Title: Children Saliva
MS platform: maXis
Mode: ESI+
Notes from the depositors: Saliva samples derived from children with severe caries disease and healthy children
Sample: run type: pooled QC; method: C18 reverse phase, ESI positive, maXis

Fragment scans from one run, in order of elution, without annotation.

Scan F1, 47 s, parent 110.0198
Mass|Rel. Int.
87.0032|999
110.0186|318
77.9968|277
82.9939|235
90.9479|227
98.0159|214

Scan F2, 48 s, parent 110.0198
Mass|Rel. Int.
110.0182|999
99.0092|257
90.0033|240
77.9965|206
87.0040|164

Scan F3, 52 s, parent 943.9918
Mass|Rel. Int.
943.9878|999
536.4084|158
153.0513|143
562.5691|130
495.6563|110
651.8311|96
862.9165|63
681.1663|57
820.5651|55
576.7676|45
469.7811|37

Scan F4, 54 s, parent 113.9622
Mass|Rel. Int.
114.0917|999
113.0591|640
113.9664|268

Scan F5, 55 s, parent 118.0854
Mass|Rel. Int.
118.0875|999
100.0763|126
91.2191|53

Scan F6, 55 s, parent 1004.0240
Mass|Rel. Int.
943.9904|999
944.9994|156
80.9459|130
651.8746|103
946.0411|84
745.4824|82
754.9295|82
617.8867|77
1002.1989|77
463.7560|76
796.7762|65
945.9946|63
427.7361|60
538.9366|58
704.8596|51
768.7935|47
931.3785|46

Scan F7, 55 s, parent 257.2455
Mass|Rel. Int.
169.0164|999
91.0395|821
219.9254|607
124.1177|580
89.0593|562

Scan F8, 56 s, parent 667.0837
Mass|Rel. Int.
622.0304|999
623.0349|183
402.0886|107
332.9313|84
548.9990|83
171.9496|80
624.0269|76
267.9409|75
205.9550|72
580.3646|70
611.9000|65
390.9296|63
497.9848|59
518.0202|59
391.8831|57
455.9867|55
560.7026|49
432.7222|47
549.8858|39
633.7531|39
287.9319|37
626.0631|37

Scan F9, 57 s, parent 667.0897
Mass|Rel. Int.
622.0268|999
540.0070|185
621.9820|112
623.0698|100
623.0317|72
333.8850|67
581.7600|63
186.9625|61
290.0097|57
228.9124|40
652.3536|40
623.6666|18

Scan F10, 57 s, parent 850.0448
Mass|Rel. Int.
807.9986|999
850.0421|379
808.9995|300
370.7784|248
654.9597|234
359.9385|231
792.9478|227
205.1218|224
635.9861|217
207.0371|214
733.6430|176
820.5598|176
368.9216|172
620.7534|172
511.7098|152
485.3461|148
729.1544|141
425.1544|134
549.9305|134
675.9678|124
523.9575|107
809.2519|103

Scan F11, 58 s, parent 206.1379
Mass|Rel. Int.
206.1406|999
128.9530|295
188.1241|255
145.9320|113
186.9591|109

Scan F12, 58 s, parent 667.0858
Mass|Rel. Int.
622.0186|999
623.0815|120
540.0081|118
623.0356|115
316.9006|94
648.4501|88
402.9099|80
228.1215|76
418.9847|75
622.2064|51
477.9792|49
373.9586|38
625.5260|38
558.5826|34
256.1075|29
269.9358|29
569.9460|29
166.8807|21

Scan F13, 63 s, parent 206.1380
Mass|Rel. Int.
206.1403|999
143.9970|205
135.9459|157
181.9510|91
177.0131|89
145.9232|87
186.9528|84
194.7999|29

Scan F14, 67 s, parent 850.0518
Mass|Rel. Int.
808.0012|999
416.8503|281
850.0519|271
297.9336|223
541.9564|211
410.9881|175
547.9648|169
648.7616|169
771.9631|166
670.5812|156
451.9478|150
655.9677|144
728.7130|144
575.0044|131
702.4017|115
809.0179|112
75.9271|99
374.9133|93
562.0352|77
706.4922|48

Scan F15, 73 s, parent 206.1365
Mass|Rel. Int.
186.9584|999
75.0683|361
162.0007|285
114.9604|196
154.9907|157
142.9637|114
184.2336|54

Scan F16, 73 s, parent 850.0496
Mass|Rel. Int.
807.9854|999
809.0060|369
423.0025|283
250.9108|240
308.7986|236
644.0231|190
749.9793|183
558.7897|179
492.2116|172
760.7875|158
639.0328|154
427.7079|140
670.6961|129
832.9263|129
372.9835|125
850.0536|104
810.1052|72
820.4153|68
586.7308|43

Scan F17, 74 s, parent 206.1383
Mass|Rel. Int.
158.1209|999
188.1395|958
182.0004|324
103.0894|216

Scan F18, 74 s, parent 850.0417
Mass|Rel. Int.
807.9882|999
850.0416|478
563.9613|399
555.8033|333
531.0586|324
247.9286|298
808.9940|298
675.9954|289
405.8109|254
677.0465|250
594.6469|223
713.8103|210
411.9753|184
543.9606|175
809.0919|171
777.7390|153
773.0891|131
677.1703|53

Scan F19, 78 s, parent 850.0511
Mass|Rel. Int.
808.0015|999
850.0434|612
190.9476|198
453.9669|184
809.0084|179
250.9160|157
587.9584|147
543.9902|139
809.9945|139
277.9502|120
228.1183|118
484.8062|116
521.8316|106
543.9507|102
702.9908|102
670.6457|96
799.5083|96
680.7653|84
157.0067|80
715.8317|80
563.9652|75
811.3453|69

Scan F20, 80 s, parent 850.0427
Mass|Rel. Int.
850.0343|999
808.0024|767
809.0220|239
808.0889|229
596.7060|214
697.0084|214
451.9510|191
740.6218|186
676.0665|184
533.1377|179
565.1255|179
675.9815|169
515.9769|154
751.9835|133
164.9566|128
807.5489|128
658.0270|116
483.9189|111
666.2025|111
597.7126|108
636.9663|93
590.7189|86

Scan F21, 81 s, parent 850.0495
Mass|Rel. Int.
807.9996|999
225.0422|381
850.0472|360
227.9298|326
268.1688|247
436.9298|237
708.5577|237
451.9510|206
643.9951|196
317.9382|192
675.9769|182
695.9741|158
449.9980|141
440.9811|120
438.5258|96
809.5165|38

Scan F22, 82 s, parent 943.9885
Mass|Rel. Int.
943.9955|999
702.0197|125
842.3165|86
410.0736|79
592.6580|64
795.6833|20

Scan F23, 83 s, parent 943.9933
Mass|Rel. Int.
943.9888|999
933.6916|209
723.8046|154
816.6465|121
872.9122|117
140.0626|112
142.1292|112
414.7739|88
226.1034|86
912.9717|84
855.9918|81
790.5561|44
922.0103|42
861.4157|33

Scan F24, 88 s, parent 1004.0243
Mass|Rel. Int.
943.9835|999
945.0020|159
86.0927|153
482.9580|108
84.9141|62
922.0000|55
774.8894|52
946.3479|49
775.7983|39
924.0363|24

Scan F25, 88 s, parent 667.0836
Mass|Rel. Int.
622.0329|999
623.0247|145
331.9514|122
365.8777|107
476.0038|90
248.9229|87
243.9433|85
540.0015|83
311.9473|75
477.9775|72
333.9509|67
349.9637|66
558.0105|64
624.0460|54
256.9735|51
370.9199|51
413.9740|48
604.9872|40
503.1209|39
530.9133|39
436.7807|37
478.9789|33

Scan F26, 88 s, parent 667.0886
Mass|Rel. Int.
622.0258|999
623.0373|173
539.9977|111
393.9673|88
624.0267|82
274.9356|78
511.7638|78
455.9727|71
331.9690|70
288.9936|56
439.9523|53
245.9462|52
597.4794|51
267.9408|48
246.8947|46
413.9711|45
478.9838|43
331.2187|42
411.9786|38
476.0188|38
475.9877|37
411.1039|36

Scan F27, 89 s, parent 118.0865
Mass|Rel. Int.
118.0856|999
117.0590|139
117.9792|103
118.1220|101
117.0743|90

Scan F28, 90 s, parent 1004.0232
Mass|Rel. Int.
943.9906|999
565.9656|157
696.2090|157
325.2368|134
486.9079|108
827.1286|108
340.7717|97
944.4526|95
670.8073|85
852.7570|79
945.0119|70
946.6201|66
889.4609|50

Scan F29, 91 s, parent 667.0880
Mass|Rel. Int.
622.0299|999
253.0683|118
455.9772|114
439.2454|113
623.0591|109
393.9873|101
227.9220|97
622.3069|90
391.9742|86
395.9514|84
375.8220|83
266.9279|81
623.0265|77
177.0128|74
324.9423|68
351.9520|68
393.0257|67
475.9948|65
364.7947|59
291.9415|58
485.9571|57
289.9372|54

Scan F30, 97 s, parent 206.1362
Mass|Rel. Int.
206.1380|999
114.9756|210
145.9202|173
186.9494|161
170.1094|149
164.9420|125
163.9404|117

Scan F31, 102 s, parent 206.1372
Mass|Rel. Int.
206.1379|999
188.1327|141
187.1212|79
186.9578|50
163.9355|41

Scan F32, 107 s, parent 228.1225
Mass|Rel. Int.
228.1225|999
169.0300|421
186.9485|199
122.0997|50

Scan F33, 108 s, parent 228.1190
Mass|Rel. Int.
228.1211|999
157.9821|306
139.0180|227
160.9716|227
188.9576|169
163.9431|156
185.9792|51

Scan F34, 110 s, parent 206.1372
Mass|Rel. Int.
206.1371|999
102.0576|184
186.9607|166
159.9476|139
145.9371|94
181.9559|88
201.9846|88
170.0081|39
169.9911|31
184.9654|19

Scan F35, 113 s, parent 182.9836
Mass|Rel. Int.
141.9581|999
159.9693|878
97.9643|178
123.0066|132
143.9566|130
141.9368|121
142.9572|113
140.0041|112
163.9442|94
160.9779|89
142.0478|79
144.0009|68
143.0887|65
137.9615|52
172.0996|51

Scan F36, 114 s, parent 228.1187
Mass|Rel. Int.
228.1189|999
186.9563|427
204.9684|331
141.9716|289
145.9261|267
142.9501|241
128.9501|235
130.9835|48

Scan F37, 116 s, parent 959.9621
Mass|Rel. Int.
959.9639|999
219.1210|280
418.9214|270
742.7401|245
458.9722|214
632.7974|214
343.1061|204
492.8441|198
578.7951|179
921.9947|179
957.9704|132
658.9435|110
874.9929|75
714.9306|63

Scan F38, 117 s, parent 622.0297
Mass|Rel. Int.
622.0350|999
540.0063|185
351.9566|73
393.9682|70
289.9393|70
413.9745|69
249.9569|43
287.9398|42
333.9485|40
255.0116|40
349.9625|40
541.0157|39
227.9203|38
505.8531|38
452.8856|36
192.9489|35
290.9263|34
292.9154|31
245.9366|29
455.9932|29
274.9282|28
453.0521|27

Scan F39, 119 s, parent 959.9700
Mass|Rel. Int.
959.9749|999
850.4835|256
697.2501|225
350.8817|194
531.8276|155
319.2610|152
848.8400|150
753.2928|147
901.5662|142
489.9376|139
678.6276|134
725.8755|134
640.8329|106
774.9025|106
662.9776|80
830.0701|80
922.0139|80
957.9755|80
956.5177|77
958.0549|72
713.9633|44

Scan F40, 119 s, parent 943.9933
Mass|Rel. Int.
943.9888|999
518.9849|214
735.3427|188
801.6288|157
637.2903|137
900.7333|131
530.0199|126
431.0727|108
619.3093|108
567.7963|98
548.6317|96
825.5670|96
892.7997|94
592.6902|92
196.9827|80
872.5981|73
625.6677|69
875.9619|61
828.4794|47
558.8448|33

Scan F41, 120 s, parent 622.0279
Mass|Rel. Int.
622.0302|999
539.9910|52
245.9366|45
289.9461|41
292.9228|41
220.9341|38
331.9525|38
352.9496|38
285.0731|37
182.9727|35
455.9763|35
290.0045|34
229.9164|33
269.9352|31
338.1188|31
377.0532|31
370.9328|31
310.9439|30
310.0118|29
210.9050|29
287.9155|28
393.9795|27

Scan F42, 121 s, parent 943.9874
Mass|Rel. Int.
943.9927|999
773.7906|150
324.7300|103
600.8912|90
620.8377|70
564.8510|62
807.9807|62
778.0270|60
793.0839|58
838.4681|58

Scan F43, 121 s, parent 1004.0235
Mass|Rel. Int.
943.9904|999
944.9838|288
480.8497|117
760.0404|115
615.7178|102
228.1078|91
943.8489|88
859.7187|73
748.4456|60
932.0773|56
1000.5181|52
945.9802|50
985.0662|45

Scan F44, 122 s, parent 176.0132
Mass|Rel. Int.
176.0105|999
115.9537|293
158.9634|244
126.0039|230
116.9731|166
110.9064|141

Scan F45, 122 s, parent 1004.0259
Mass|Rel. Int.
943.9835|999
944.9807|356
496.7870|179
183.0987|151
902.2421|151
851.1179|141
836.7398|124
845.5356|115
718.1309|111
943.9182|102
450.8448|92
652.0289|90
842.5544|90
606.7901|87
944.6276|87
733.8414|85
778.4846|83
967.6964|70
926.5221|68
922.4983|66
947.6997|62
941.8845|57

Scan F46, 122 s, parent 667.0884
Mass|Rel. Int.
622.0241|999
623.0317|145
540.0030|113
415.9762|89
422.8881|79
207.9489|77
494.7749|72
457.0586|66
477.9780|64
329.9592|59
371.9716|56
454.9661|50
311.9752|49
625.1273|45
467.0746|42
524.7264|42
306.9457|40
351.9601|40
127.1593|26
416.9297|25
262.0850|20

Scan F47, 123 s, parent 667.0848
Mass|Rel. Int.
622.0258|999
623.0268|200
413.9851|175
184.9642|144
558.0160|122
350.9028|115
267.9448|91
609.6718|91
540.0074|82
372.9996|73
627.1221|72
463.8008|70
395.9514|65
281.2164|53
409.1429|51
477.9834|46
587.0355|36
364.1424|34
460.9080|34
528.0216|34
590.8994|30
394.0048|24

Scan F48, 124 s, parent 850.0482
Mass|Rel. Int.
807.9976|999
808.9933|511
583.9799|460
295.2076|359
259.9398|341
333.9624|336
539.1142|327
514.9489|313
228.9738|258
726.6650|253
226.1046|221
562.7067|184
836.3988|147
808.0724|129
655.9769|101
815.0812|101
809.0498|92
729.5952|83
809.6704|55

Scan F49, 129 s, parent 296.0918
Mass|Rel. Int.
296.0885|999
235.1719|446
267.0812|343
161.1299|302
167.0352|295
290.0149|284
257.2479|277
258.0857|273
226.9033|214
278.0615|111
236.0937|59

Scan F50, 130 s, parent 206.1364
Mass|Rel. Int.
206.1377|999
179.0163|153
125.9900|148
175.0743|136
191.1220|124
170.1140|100
186.9543|61
170.8376|31

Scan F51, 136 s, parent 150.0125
Mass|Rel. Int.
150.0152|999
132.0052|646
131.9335|394
110.0064|293

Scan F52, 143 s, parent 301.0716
Mass|Rel. Int.
301.0741|999
163.1467|46
240.2452|46
271.1434|46
279.0715|38
227.0214|31
271.1181|31

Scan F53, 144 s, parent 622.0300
Mass|Rel. Int.
622.0289|999
291.9406|146
540.0148|140
393.9858|114
301.0671|99
296.9430|90
279.0916|85
477.9742|81
184.8841|78
311.9569|77
323.2227|71
471.0924|71
391.9701|67
455.9847|67
434.0400|64
333.9459|63
228.9110|62
375.0059|61
229.9163|58
459.9846|58
411.9981|56
303.0814|50

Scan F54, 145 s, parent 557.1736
Mass|Rel. Int.
279.0893|999
280.0947|259
204.0426|205
186.0267|65
124.0856|37
188.0323|26
281.1070|25
213.1741|22
266.9945|22
156.0157|22
278.1822|20
206.0435|20
281.0886|19
277.1375|18
187.0243|17
282.1368|16
301.0678|16
279.0175|16
424.9967|16
397.0038|14
279.1469|13
280.2374|12

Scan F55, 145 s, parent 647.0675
Mass|Rel. Int.
368.9899|999
279.0903|774
611.0886|711
387.0006|496
390.1111|485
305.0312|364
612.1196|291
186.0437|273
384.9878|265
173.0794|254
93.0591|215
615.9427|215
518.0392|212
301.0656|199
370.0054|197
309.0625|184
573.2721|184
573.0881|178
455.0590|176
387.9861|173
611.0329|173
213.1134|168

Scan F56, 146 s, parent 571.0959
Mass|Rel. Int.
301.0720|999
293.0117|153
302.0770|142
279.0893|44
342.1006|37
294.0141|36
303.0628|20
301.1297|15
226.0286|15
146.0690|14
186.0373|14
208.0116|13
302.1403|12
294.0490|11
308.9737|10

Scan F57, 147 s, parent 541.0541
Mass|Rel. Int.
271.0322|999
156.0116|198
272.0327|108
273.0245|64
157.0139|22
272.0013|21
108.0470|19
116.0235|16
475.0117|15
498.5020|14
158.0020|13
375.8939|13
270.9101|13

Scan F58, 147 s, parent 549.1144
Mass|Rel. Int.
279.0900|999
280.0908|161
186.0323|113
204.0430|90
281.0906|43
156.0104|26
124.0875|21

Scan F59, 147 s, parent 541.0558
Mass|Rel. Int.
271.0318|999
156.0114|276
272.0351|122
273.0269|90
157.0129|32
108.0438|20
271.0827|15
158.0034|14
177.9719|11

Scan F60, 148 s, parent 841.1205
Mass|Rel. Int.
301.0726|999
293.0132|415
302.0738|121
571.1031|117
303.0694|45
563.0421|38
295.0127|37
572.0975|33
294.0162|31
301.1155|26
342.0976|19

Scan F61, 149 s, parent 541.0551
Mass|Rel. Int.
271.0307|999
156.0111|270
272.0339|149
273.0298|64
157.0097|20
158.0071|15
92.0488|12

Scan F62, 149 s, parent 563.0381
Mass|Rel. Int.
293.0129|999
295.0127|132
294.0181|112
334.0426|43
271.0188|35
294.9780|25
362.9676|24
293.1005|24
212.0474|23
285.1700|20
309.9941|18
425.5165|17
293.1660|16
447.1629|16
530.0947|15
279.0948|15
296.0243|14
486.9516|14
520.2319|14
336.0472|14
335.0599|13
161.8015|13

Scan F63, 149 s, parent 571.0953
Mass|Rel. Int.
301.0738|999
302.0700|180
293.0108|155
303.0663|83
326.9891|64
295.0110|59
483.3532|59
571.0960|59
528.8731|43
368.0252|42
334.0482|36
106.0815|35
348.0901|34
550.9182|31
250.0424|27
308.9793|27
566.9405|18
304.2653|17
508.6082|15
302.7141|14
298.1387|11
